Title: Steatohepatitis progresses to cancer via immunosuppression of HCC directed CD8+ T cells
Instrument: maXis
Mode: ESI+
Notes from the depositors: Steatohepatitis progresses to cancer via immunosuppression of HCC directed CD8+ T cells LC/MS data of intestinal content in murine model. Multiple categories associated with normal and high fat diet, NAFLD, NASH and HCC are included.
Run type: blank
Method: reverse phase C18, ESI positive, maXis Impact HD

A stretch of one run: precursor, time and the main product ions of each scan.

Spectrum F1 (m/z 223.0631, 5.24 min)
mass/charge	Int. %
85.102	12
109.085	11
150.015	10
152.942	12
159.824	8
162.063	13
167.019	14
176.024	10
183.970	17
184.989	11
194.115	9
198.002	13
198.973	13
199.989	15
200.972	9
207.031	20
208.042	10
209.012	31
210.012	10
211.010	9
213.073	15
223.062	100

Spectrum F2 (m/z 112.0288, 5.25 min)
mass/charge	Int. %
81.965	6
84.014	8
89.014	7
93.021	27
97.010	9
97.996	8
98.018	8
99.021	11
100.032	12
107.013	8
110.027	8
112.029	100

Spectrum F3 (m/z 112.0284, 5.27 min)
mass/charge	Int. %
82.978	10
92.904	7
93.020	58
95.027	23
97.014	14
98.973	7
99.022	11
106.017	13
112.029	100

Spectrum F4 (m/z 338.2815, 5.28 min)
mass/charge	Int. %
109.102	4
116.068	3
121.891	4
153.120	3
166.129	4
191.003	3
202.107	6
217.083	3
226.156	16
245.067	3
246.031	3
257.976	4
267.884	3
276.015	3
285.961	5
292.988	4
306.970	4
309.718	6
310.183	4
330.870	3
336.228	4
338.282	100

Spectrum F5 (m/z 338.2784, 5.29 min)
mass/charge	Int. %
123.088	5
125.099	3
140.070	5
142.083	4
142.948	5
165.090	4
202.042	3
206.970	4
213.079	5
226.054	5
226.154	26
227.161	3
227.227	5
255.999	5
268.994	3
280.009	4
283.008	3
284.961	4
314.205	3
315.040	3
319.182	3
338.282	100

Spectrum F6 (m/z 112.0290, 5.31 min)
mass/charge	Int. %
79.020	10
87.995	7
93.022	37
98.016	10
99.021	26
100.016	13
100.959	16
101.013	7
103.024	9
107.025	21
110.039	11
112.028	100

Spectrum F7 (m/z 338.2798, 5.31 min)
mass/charge	Int. %
131.001	4
153.128	4
165.104	4
166.964	5
169.017	4
169.038	6
193.127	4
207.135	5
219.023	4
220.804	4
226.158	24
227.160	5
243.039	5
244.993	4
249.058	5
267.952	5
276.017	4
292.166	9
295.161	11
311.190	4
336.303	5
338.282	100

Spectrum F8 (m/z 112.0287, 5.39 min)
mass/charge	Int. %
84.016	13
88.014	12
88.953	8
89.004	10
91.028	10
93.021	24
97.011	26
97.032	10
97.987	6
98.005	11
99.020	19
100.012	10
109.019	10
110.016	9
112.029	100

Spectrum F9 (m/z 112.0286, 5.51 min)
mass/charge	Int. %
90.947	10
93.020	35
98.008	12
99.007	15
101.012	10
102.013	14
108.027	14
112.029	100

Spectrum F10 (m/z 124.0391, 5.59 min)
mass/charge	Int. %
113.966	4
124.038	100

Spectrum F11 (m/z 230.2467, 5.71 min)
mass/charge	Int. %
131.009	12
146.857	7
149.011	13
151.033	10
158.001	8
159.085	13
160.993	11
185.004	8
189.013	10
191.022	22
192.018	8
209.032	7
212.233	10
215.166	11
221.032	10
223.053	12
230.248	100

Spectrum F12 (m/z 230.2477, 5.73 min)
mass/charge	Int. %
121.034	10
149.921	11
173.973	11
185.058	6
208.953	9
209.033	12
212.231	6
230.247	100

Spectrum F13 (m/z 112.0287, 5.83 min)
mass/charge	Int. %
80.072	13
84.017	11
88.022	11
93.022	51
98.019	33
98.997	11
100.014	9
100.032	15
102.026	12
102.953	12
109.046	8
112.027	100

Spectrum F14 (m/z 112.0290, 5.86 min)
mass/charge	Int. %
84.017	10
89.004	13
90.015	15
90.946	5
97.009	19
98.974	5
99.019	9
100.011	11
106.016	7
112.028	100

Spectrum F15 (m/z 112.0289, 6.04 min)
mass/charge	Int. %
82.981	12
84.013	24
88.005	13
88.023	10
98.006	12
99.008	13
99.020	9
106.014	20
109.019	25
110.016	12
112.030	100

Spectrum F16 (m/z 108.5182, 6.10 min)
mass/charge	Int. %
77.999	59
87.007	100
96.007	19
97.010	72

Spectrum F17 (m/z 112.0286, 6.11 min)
mass/charge	Int. %
78.999	13
87.907	11
88.007	12
89.003	8
93.022	42
97.010	14
99.021	7
100.014	26
101.014	12
106.011	9
112.030	100

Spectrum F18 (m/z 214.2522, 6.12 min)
mass/charge	Int. %
84.963	16
113.968	13
125.985	10
149.012	13
160.994	14
172.937	6
190.921	14
190.963	9
191.978	10
193.082	20
206.047	17
214.256	100

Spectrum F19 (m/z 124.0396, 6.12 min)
mass/charge	Int. %
80.051	4
124.040	100

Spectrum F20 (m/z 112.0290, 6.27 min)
mass/charge	Int. %
75.012	7
82.983	8
84.017	14
88.006	18
90.016	8
93.021	13
97.011	17
98.019	14
99.021	25
100.025	8
102.027	9
106.015	13
106.999	4
107.024	9
108.035	7
112.029	100

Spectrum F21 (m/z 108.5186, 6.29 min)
mass/charge	Int. %
87.006	98
96.011	100
97.000	37
104.018	58

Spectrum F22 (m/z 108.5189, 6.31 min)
mass/charge	Int. %
77.998	48
84.016	52
86.007	74
87.005	100
89.033	81
95.031	63
105.034	72

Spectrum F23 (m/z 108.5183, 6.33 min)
mass/charge	Int. %
77.941	28
82.015	28
82.997	38
86.007	37
87.006	89
93.044	43
96.011	100
105.018	39

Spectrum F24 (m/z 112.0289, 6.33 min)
mass/charge	Int. %
80.010	15
99.023	11
100.012	12
107.008	9
107.132	15
109.020	44
112.029	100

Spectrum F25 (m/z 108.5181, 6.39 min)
mass/charge	Int. %
87.003	28
93.019	25
96.012	100
98.013	19

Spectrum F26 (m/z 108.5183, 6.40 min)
mass/charge	Int. %
87.004	100
89.008	30
96.009	58
105.031	39

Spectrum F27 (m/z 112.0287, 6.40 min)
mass/charge	Int. %
79.020	7
84.018	7
88.010	13
88.024	9
90.948	5
93.020	19
97.026	7
98.008	6
101.009	9
102.960	9
107.020	7
110.020	9
112.029	100

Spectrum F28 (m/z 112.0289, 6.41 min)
mass/charge	Int. %
75.014	19
84.016	14
88.006	9
88.951	10
89.015	12
92.905	8
93.023	66
97.012	20
97.916	9
97.950	8
98.008	13
99.020	12
101.013	15
107.013	8
110.030	15
112.029	100

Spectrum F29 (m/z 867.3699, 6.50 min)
mass/charge	Int. %
453.167	100
454.171	21
455.172	11
456.170	4

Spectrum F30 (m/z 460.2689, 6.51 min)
mass/charge	Int. %
94.071	10
119.084	100
120.088	22
129.056	10
135.022	9
135.081	65
147.081	10
211.949	20
213.159	8
230.962	8
280.091	12
281.146	22
286.245	13
329.034	15
367.069	10
388.890	8
415.163	12
415.216	58
416.143	8
416.212	24
423.250	12
460.269	39

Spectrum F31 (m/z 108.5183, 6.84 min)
mass/charge	Int. %
87.005	100
87.106	6
96.011	19
105.023	12

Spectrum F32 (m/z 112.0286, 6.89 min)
mass/charge	Int. %
79.001	14
79.999	8
84.018	45
88.006	48
89.005	10
93.007	22
93.023	28
97.012	49
98.007	12
98.020	12
99.021	10
100.014	22
103.018	14
106.018	23
112.029	100

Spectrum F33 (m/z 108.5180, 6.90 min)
mass/charge	Int. %
77.998	97
87.008	70
96.012	68
105.032	100

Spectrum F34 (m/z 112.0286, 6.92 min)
mass/charge	Int. %
75.009	17
84.017	36
88.007	34
89.002	15
97.012	54
98.005	20
98.950	12
99.018	15
99.947	13
100.016	17
100.037	16
101.013	18
106.016	28
109.021	24
110.021	15
112.031	100

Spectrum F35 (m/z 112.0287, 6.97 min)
mass/charge	Int. %
84.015	13
88.004	32
88.027	8
90.017	9
90.947	8
93.020	8
97.011	19
97.028	10
98.009	30
98.116	7
99.021	19
100.014	42
101.006	9
107.015	16
110.003	12
112.029	100

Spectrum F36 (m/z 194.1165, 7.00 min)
mass/charge	Int. %
120.062	7
120.078	7
125.070	8
126.028	10
131.001	6
134.963	5
135.043	56
141.956	8
149.012	21
149.070	7
150.986	6
152.962	8
159.050	13
164.979	9
175.047	6
176.988	8
184.987	6
187.008	6
188.937	7
194.120	100

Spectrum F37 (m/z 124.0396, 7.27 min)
mass/charge	Int. %
78.039	3
124.040	100

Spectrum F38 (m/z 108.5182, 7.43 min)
mass/charge	Int. %
78.000	51
86.998	51
97.008	100
100.016	75
105.016	54

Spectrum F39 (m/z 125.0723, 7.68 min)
mass/charge	Int. %
84.960	100
115.946	15
115.962	22
116.971	18

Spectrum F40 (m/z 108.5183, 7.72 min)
mass/charge	Int. %
77.007	76
87.006	100
91.009	35
99.011	67
105.014	44

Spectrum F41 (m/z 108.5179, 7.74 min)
mass/charge	Int. %
82.999	38
85.999	18
87.004	100
95.012	34
96.009	32
106.019	49

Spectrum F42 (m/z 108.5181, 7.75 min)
mass/charge	Int. %
77.997	41
87.863	41
89.010	31
90.892	27
96.011	100
98.010	56
101.984	50

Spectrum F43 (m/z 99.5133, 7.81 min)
mass/charge	Int. %
87.005	39
88.007	20
96.009	39
96.068	8
97.010	100

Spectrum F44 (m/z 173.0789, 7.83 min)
mass/charge	Int. %
84.026	9
110.976	8
112.079	11
126.979	9
130.062	48
130.998	10
131.025	9
131.929	9
132.034	10
132.100	9
132.925	9
132.947	9
132.962	10
133.928	28
148.977	17
149.938	31
150.012	29
154.967	40
155.971	24
162.032	10
170.988	10
173.080	100

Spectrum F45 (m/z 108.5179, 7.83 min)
mass/charge	Int. %
86.990	57
87.005	100
96.012	45
99.014	49

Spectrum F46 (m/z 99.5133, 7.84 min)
mass/charge	Int. %
87.006	69
89.029	17
96.010	100
97.010	63
97.030	24
98.010	41

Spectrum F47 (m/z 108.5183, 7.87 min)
mass/charge	Int. %
86.001	10
88.480	11
97.513	20
98.513	100
104.037	14
105.014	4

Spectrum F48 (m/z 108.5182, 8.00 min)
mass/charge	Int. %
78.001	74
87.006	60
96.010	100
105.010	43

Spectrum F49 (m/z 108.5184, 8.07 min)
mass/charge	Int. %
77.993	46
82.996	28
86.009	69
87.004	100
93.023	38
98.015	46

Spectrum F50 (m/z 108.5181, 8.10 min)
mass/charge	Int. %
78.000	62
80.938	54
87.000	43
90.902	39
96.011	100
98.015	66
99.950	38
102.023	52

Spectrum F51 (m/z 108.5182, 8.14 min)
mass/charge	Int. %
78.003	37
87.004	100
96.011	100

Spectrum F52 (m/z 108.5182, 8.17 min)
mass/charge	Int. %
77.997	19
86.010	18
87.005	100
94.020	18
95.014	17
96.010	32
105.031	18
105.074	7

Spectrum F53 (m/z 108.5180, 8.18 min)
mass/charge	Int. %
86.005	29
87.004	100
88.003	20
96.012	61
97.929	18

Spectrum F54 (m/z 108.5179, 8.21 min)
mass/charge	Int. %
77.003	46
78.003	46
86.007	36
87.007	92
96.010	100
97.011	44

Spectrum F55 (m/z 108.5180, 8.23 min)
mass/charge	Int. %
77.997	31
78.018	35
78.044	12
87.005	100
96.014	38

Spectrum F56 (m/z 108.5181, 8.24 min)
mass/charge	Int. %
87.005	100
93.017	41
96.012	78
99.938	19

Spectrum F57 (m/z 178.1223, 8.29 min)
mass/charge	Int. %
91.053	6
94.897	4
119.047	16
130.996	6
135.929	7
137.919	5
137.960	4
149.011	4
153.976	7
178.120	100

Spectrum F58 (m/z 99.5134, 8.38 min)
mass/charge	Int. %
78.005	21
79.001	22
79.017	15
87.004	24
88.005	100
89.001	14
89.028	17
96.011	19
97.009	77

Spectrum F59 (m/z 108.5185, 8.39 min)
mass/charge	Int. %
84.017	30
87.005	100
96.012	27
98.008	29

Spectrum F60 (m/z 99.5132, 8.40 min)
mass/charge	Int. %
79.000	33
87.006	100
88.008	54
90.947	16
96.010	20
96.974	18
97.011	78
97.059	19
97.998	32

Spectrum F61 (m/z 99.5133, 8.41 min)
mass/charge	Int. %
77.999	21
87.005	32
88.005	4
91.010	10
96.009	26
97.011	100

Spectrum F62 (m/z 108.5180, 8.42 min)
mass/charge	Int. %
77.999	29
82.999	30
87.004	89
95.011	30
96.011	100
98.013	47

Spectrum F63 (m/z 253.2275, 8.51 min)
mass/charge	Int. %
93.020	13
131.005	10
147.117	9
178.891	11
190.865	10
190.952	10
211.041	10
214.983	7
221.151	12
235.170	6
236.131	7
253.225	100
